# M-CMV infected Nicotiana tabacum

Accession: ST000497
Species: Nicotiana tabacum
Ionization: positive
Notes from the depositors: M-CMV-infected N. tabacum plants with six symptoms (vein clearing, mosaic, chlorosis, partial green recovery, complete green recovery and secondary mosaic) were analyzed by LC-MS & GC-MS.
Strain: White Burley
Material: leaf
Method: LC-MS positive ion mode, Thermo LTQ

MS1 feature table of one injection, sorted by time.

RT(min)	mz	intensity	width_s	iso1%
1.50	96.1	4.8e5	3	-
1.53	135.0	3.0e7	2	7
1.53	269.1	1.5e6	2	8
1.53	268.4	4.0e5	2	-
1.53	348.2	2.3e5	2	10
1.53	207.9	1.6e5	2	-
1.54	266.0	6.2e5	2	14
1.54	265.3	1.8e5	2	-
1.54	132.1	1.0e7	2	7
1.54	262.9	2.6e5	2	15
1.57	180.0	1.8e5	2	-
1.57	168.0	1.6e6	2	12
1.58	126.0	1.3e5	2	-
1.64	279.1	2.5e5	9	-
1.64	169.1	3.0e5	2	15
1.64	171.1	1.6e5	2	-
1.65	237.8	3.4e5	2	6
1.65	474.4	1.4e5	2	21
1.69	88.0	3.5e7	3	6
1.70	211.0	1.3e5	3	20
1.73	160.9	1.8e5	5	-
1.73	322.3	1.4e5	2	16
1.82	220.0	7.7e5	2	10
1.85	96.1	4.7e5	4	-
1.89	178.1	1.6e5	2	16
1.89	347.1	2.8e5	1	19
1.90	174.1	6.3e6	2	9
1.90	173.2	3.8e6	2	-
1.90	172.2	2.3e6	2	-
1.90	171.1	7.1e5	2	-
1.90	346.2	3.4e5	2	-
1.90	345.3	2.5e5	3	-
1.90	344.2	1.3e5	2	-
1.91	251.2	1.4e5	2	23
1.91	243.3	1.4e5	2	-
1.92	166.0	2.9e7	2	10
1.92	238.8	1.5e5	1	17
1.93	332.0	4.9e5	2	16
1.93	188.1	1.5e5	2	-
1.96	250.2	1.2e5	3	-
1.97	194.9	2.0e5	3	-
1.98	122.0	2.3e7	2	9
1.98	243.0	4.8e5	2	17
1.98	260.2	1.4e5	2	19
2.00	334.1	9.2e5	2	12
2.02	348.1	1.5e5	2	21
2.04	212.1	2.3e5	2	-
2.09	220.1	1.3e6	2	10
2.10	234.1	2.3e5	2	-
2.11	265.2	1.2e6	2	18
2.11	95.7	2.7e5	5	-
2.13	250.2	2.7e5	2	19
2.14	235.2	1.7e5	2	20
2.16	448.3	1.5e5	2	8
2.17	475.3	1.8e5	2	17
2.17	230.1	1.5e5	2	-
2.21	319.2	3.2e5	2	18
2.23	298.1	1.9e5	2	18
2.24	161.0	8.6e5	2	13
2.25	210.2	1.1e7	2	13
2.25	419.2	1.4e6	2	29
2.25	418.4	7.0e5	2	-
2.26	209.3	9.9e5	3	-
2.27	414.2	5.5e5	1	30
2.27	413.4	2.0e5	1	-
2.28	205.1	1.2e7	2	11
2.28	409.0	2.3e6	2	21
2.30	316.3	3.3e5	2	21
2.31	265.2	7.1e5	2	18
2.31	256.1	3.2e5	2	13
2.35	102.0	2.0e5	4	8
2.36	130.1	6.0e5	2	11
2.37	318.2	1.8e5	2	18
2.39	95.6	2.7e5	5	-
2.47	371.9	2.3e6	2	20
2.47	355.0	1.1e6	4	16
2.47	371.4	6.9e5	3	-
2.47	726.9	5.0e5	2	36
2.47	708.8	2.1e5	1	28
2.48	355.1	1.2e6	3	15
2.48	193.1	1.7e5	2	-
2.48	377.3	1.5e5	2	18
2.51	202.1	6.3e5	2	18
2.53	114.0	7.5e5	2	8
2.53	300.2	3.7e5	2	20
2.54	304.1	2.3e5	3	29
2.55	623.1	1.8e5	3	40
2.56	318.0	1.8e6	2	16
2.56	617.9	7.0e5	1	26
2.56	323.2	2.2e5	2	21
2.56	616.9	2.0e5	1	-
2.61	197.1	9.9e5	2	-
2.61	198.1	2.8e5	2	-
2.62	195.9	1.2e5	5	-
2.63	450.2	8.2e5	2	21
2.63	404.0	2.7e5	2	16
2.63	455.4	1.6e5	2	38
2.64	169.1	3.3e6	2	-
2.64	170.2	8.4e5	2	14
2.64	191.1	3.2e5	2	-
2.64	360.1	1.3e5	2	32
2.65	186.0	2.5e6	2	21
2.65	168.2	4.5e5	2	-
2.66	391.0	8.6e5	2	23
2.67	185.1	9.4e6	2	-
2.67	369.0	3.3e6	1	20
2.67	202.0	2.4e6	2	11
2.67	368.3	1.3e6	1	-
2.67	184.2	6.4e5	2	-
2.67	207.1	5.3e5	2	10
2.67	385.8	4.1e5	1	-
2.67	390.2	2.9e5	2	-
2.67	623.1	2.1e5	1	39
2.69	95.6	2.9e5	5	-
2.72	344.3	3.7e5	2	16
2.74	96.1	9.9e5	2	-
2.74	232.2	1.5e5	2	-
2.74	236.1	3.6e5	2	17
2.75	195.9	1.2e5	5	-
2.76	494.1	2.7e5	2	23
2.76	499.3	1.7e5	2	26
2.76	434.2	1.4e5	3	24
2.76	439.3	1.3e5	2	-
2.78	200.1	2.7e7	2	10
2.78	202.1	8.5e6	2	11
2.78	398.8	1.0e6	2	32
2.78	400.8	6.4e5	2	23
2.78	272.9	1.4e5	2	-
2.78	222.1	1.2e5	3	-
2.82	406.0	1.8e5	2	21
2.82	370.0	1.3e5	3	25
2.84	169.1	2.0e5	4	-
2.84	312.1	1.8e5	2	17
2.84	302.2	1.5e5	2	-
2.86	420.2	2.0e5	2	19
2.87	488.1	1.6e5	2	26
2.88	288.1	1.9e6	2	15
2.88	293.2	2.3e5	2	15
2.89	390.1	5.0e5	2	23
2.89	388.4	3.3e5	2	-
2.90	219.2	1.3e6	2	16
2.90	204.1	1.5e5	2	-
2.90	312.1	3.0e5	2	16
2.90	700.2	2.9e5	2	33
2.92	217.2	2.5e6	2	12
2.94	445.4	2.4e5	2	24
2.94	423.2	2.3e5	2	13
2.94	458.0	1.8e5	2	21
2.96	377.3	2.0e5	2	26
2.98	95.3	1.5e5	3	-
2.98	488.1	1.4e5	2	-
2.99	246.0	8.8e6	2	9
2.99	244.1	8.3e6	2	14
2.99	488.9	3.8e5	2	27
2.99	490.8	2.2e5	2	24
3.00	469.4	2.1e5	2	21
3.01	464.0	1.2e5	2	33
3.02	198.1	1.9e5	3	-
3.03	197.1	6.3e5	2	-
3.03	196.1	5.6e5	2	-
3.03	95.6	2.6e5	3	-
3.04	432.3	3.3e5	2	21
3.04	714.5	1.3e5	2	35
3.05	406.0	4.4e5	2	21
3.07	252.2	3.1e5	2	16
3.09	331.9	5.2e5	2	15
3.09	337.2	2.9e5	2	18
3.09	650.8	1.5e5	1	-
3.12	714.5	1.4e5	2	31
3.15	201.3	3.0e5	2	-
3.15	390.1	1.4e5	2	-
3.16	476.4	2.3e5	2	27
3.16	537.1	2.3e5	2	31
3.16	356.0	1.5e5	2	15
3.17	96.1	1.1e6	3	-
3.17	432.2	1.8e5	2	23
3.17	238.3	6.3e5	2	17
3.17	552.4	3.3e5	2	33
3.19	193.1	1.9e6	2	12
3.19	209.9	3.9e5	2	12
3.19	401.6	1.3e5	2	19
3.21	688.3	2.2e5	2	37
3.21	432.3	1.4e5	2	-
3.22	234.0	8.0e6	2	10
3.22	217.2	1.1e6	2	13
3.22	455.0	5.3e5	2	24
3.22	299.2	3.7e5	2	26
3.22	704.2	3.5e5	2	47
3.22	239.1	3.2e5	3	12
3.24	188.1	3.5e5	2	-
3.24	205.1	1.7e5	2	-
3.25	278.4	2.3e5	2	-
3.26	266.1	8.1e5	2	10
3.26	271.2	1.4e5	2	-
3.26	269.0	1.4e5	2	21
3.27	552.5	2.9e5	2	23
3.28	520.5	2.0e5	2	29
3.28	172.2	1.6e5	3	-
3.29	586.4	1.7e5	2	-
3.29	268.2	1.3e5	2	-
